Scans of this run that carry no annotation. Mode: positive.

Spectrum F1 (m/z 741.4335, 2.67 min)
120.082; 7.2 | 155.084; 13.9 | 162.871; 7.9 | 183.149; 22.6 | 211.145; 11.9 | 213.086; 9.5 | 217.135; 11.5 | 218.138; 7.4 | 230.115; 100.0 | 231.115; 13.9 | 240.170; 13.1 | 244.136; 8.8 | 252.136; 23.1 | 293.165; 7.4 | 337.229; 26.7 | 365.222; 23.2 | 439.295; 12.6 | 484.293; 69.9 | 512.283; 75.8 | 513.293; 16.7 | 594.313; 11.5 | 724.375; 7.7

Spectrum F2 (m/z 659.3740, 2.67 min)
141.106; 22.8 | 169.101; 51.0 | 170.108; 11.0 | 185.105; 7.6 | 199.109; 18.2 | 211.144; 8.8 | 217.141; 18.0 | 218.134; 7.6 | 227.107; 32.6 | 245.125; 16.0 | 247.128; 9.8 | 298.152; 11.6 | 316.172; 14.6 | 326.174; 11.6 | 344.182; 100.0 | 345.184; 29.0 | 346.185; 12.6 | 374.176; 12.6 | 413.223; 9.4 | 548.108; 8.2 | 588.306; 8.8 | 657.318; 9.2

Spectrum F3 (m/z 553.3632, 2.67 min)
71.069; 4.4 | 74.028; 4.8 | 86.098; 4.4 | 141.107; 4.2 | 169.122; 4.3 | 183.128; 5.4 | 195.113; 5.8 | 200.143; 11.4 | 201.133; 6.1 | 211.150; 7.1 | 213.116; 6.8 | 214.127; 4.4 | 228.132; 6.5 | 229.157; 94.2 | 230.153; 8.2 | 247.111; 8.2 | 313.984; 4.7 | 326.207; 100.0 | 327.203; 8.2 | 358.163; 5.3 | 365.230; 5.1 | 440.202; 5.4

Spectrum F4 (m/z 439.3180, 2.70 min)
70.068; 12.2 | 86.098; 12.4 | 98.062; 3.2 | 116.074; 9.9 | 183.153; 100.0 | 184.156; 6.9 | 211.148; 93.2 | 212.150; 8.4 | 213.148; 2.1 | 229.159; 24.3 | 230.160; 2.9 | 324.231; 5.0 | 326.211; 8.6 | 327.217; 2.7

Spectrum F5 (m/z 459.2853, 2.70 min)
70.068; 7.6 | 72.078; 2.6 | 116.071; 2.4 | 159.098; 2.5 | 167.117; 5.6 | 168.127; 2.7 | 169.140; 15.0 | 170.141; 3.1 | 195.113; 7.8 | 197.133; 15.1 | 198.136; 5.6 | 251.140; 8.7 | 263.141; 84.2 | 264.155; 6.8 | 265.141; 2.4 | 318.215; 3.4 | 319.224; 2.5 | 348.184; 5.0 | 360.193; 100.0 | 361.193; 17.0 | 364.221; 9.3 | 451.700; 2.9

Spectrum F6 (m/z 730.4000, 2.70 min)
70.068; 3.4 | 129.106; 3.9 | 130.089; 2.3 | 147.116; 8.2 | 167.083; 5.8 | 215.086; 2.2 | 217.136; 22.3 | 218.139; 4.3 | 226.155; 17.5 | 227.151; 2.7 | 243.086; 2.2 | 244.169; 100.0 | 245.165; 12.3 | 257.105; 2.2 | 340.136; 19.1 | 341.141; 3.3 | 391.235; 8.0 | 459.209; 6.4 | 460.221; 3.2 | 487.205; 4.3 | 488.287; 14.2 | 489.291; 3.7

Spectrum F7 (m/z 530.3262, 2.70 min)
70.065; 5.4 | 120.085; 8.9 | 127.089; 13.9 | 129.102; 3.5 | 155.085; 33.1 | 156.086; 4.2 | 183.156; 4.1 | 217.136; 16.0 | 218.145; 3.7 | 229.156; 100.0 | 230.156; 9.2 | 245.130; 6.0 | 246.125; 3.2 | 270.148; 5.1 | 274.155; 3.1 | 284.138; 4.5 | 286.180; 15.6 | 302.156; 4.5 | 337.228; 5.9 | 383.228; 32.9 | 384.228; 4.0 | 393.207; 5.5

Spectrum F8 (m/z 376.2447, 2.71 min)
70.068; 14.1 | 110.064; 7.0 | 120.085; 37.8 | 146.060; 6.8 | 171.115; 7.2 | 176.120; 7.4 | 187.987; 6.0 | 190.143; 6.2 | 209.066; 5.4 | 210.081; 4.4 | 229.155; 100.0 | 230.158; 14.1 | 245.123; 5.0 | 263.139; 5.6 | 264.146; 6.8 | 279.118; 5.4 | 288.123; 6.2 | 301.197; 5.0 | 307.166; 6.2 | 331.224; 5.0 | 354.674; 5.4 | 359.190; 4.8

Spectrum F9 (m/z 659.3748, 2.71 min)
70.069; 5.6 | 120.086; 9.7 | 141.105; 16.0 | 169.099; 23.7 | 170.102; 4.1 | 199.112; 17.8 | 217.130; 6.4 | 218.142; 3.4 | 227.105; 31.5 | 229.123; 8.6 | 245.125; 8.0 | 246.133; 3.9 | 247.130; 6.5 | 298.159; 4.5 | 316.165; 9.7 | 326.185; 4.4 | 344.184; 100.0 | 345.187; 22.0 | 374.173; 7.4 | 385.218; 6.4 | 491.248; 15.3 | 588.308; 5.4

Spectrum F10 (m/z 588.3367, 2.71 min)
70.058; 6.5 | 116.075; 8.0 | 159.094; 12.7 | 183.153; 6.7 | 199.111; 26.1 | 211.146; 17.7 | 213.095; 9.2 | 217.137; 44.3 | 227.105; 98.6 | 228.100; 6.7 | 229.125; 22.9 | 231.100; 6.7 | 245.129; 25.3 | 247.135; 10.4 | 263.141; 12.7 | 324.254; 6.5 | 344.181; 100.0 | 345.185; 31.2 | 360.229; 6.9 | 377.154; 6.7 | 422.232; 7.1 | 491.257; 9.8

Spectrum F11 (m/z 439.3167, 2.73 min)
70.068; 5.5 | 86.099; 15.0 | 98.062; 3.9 | 116.074; 13.9 | 126.057; 2.2 | 183.152; 100.0 | 184.155; 12.9 | 211.148; 95.7 | 212.152; 7.9 | 229.158; 29.4 | 230.164; 4.0 | 255.175; 2.1 | 324.230; 3.7 | 326.210; 12.4 | 327.208; 2.1

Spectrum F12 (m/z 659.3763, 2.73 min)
120.082; 5.1 | 141.105; 12.1 | 169.100; 29.7 | 199.110; 19.5 | 200.114; 4.4 | 217.133; 9.6 | 227.106; 47.0 | 228.110; 5.5 | 229.122; 15.0 | 245.127; 9.4 | 247.130; 3.4 | 298.157; 5.5 | 316.165; 14.9 | 326.173; 5.0 | 344.184; 100.0 | 345.186; 18.2 | 346.185; 3.3 | 374.172; 3.9 | 413.217; 3.5 | 491.251; 10.9 | 492.250; 5.0 | 588.298; 3.5

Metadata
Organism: Pseudomonas aeruginosa
Acquired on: microTOF LC
Sample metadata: extract: ethyl acetate/methanol; strain: PA14; genotype: transposon insertion mutant from library
Title: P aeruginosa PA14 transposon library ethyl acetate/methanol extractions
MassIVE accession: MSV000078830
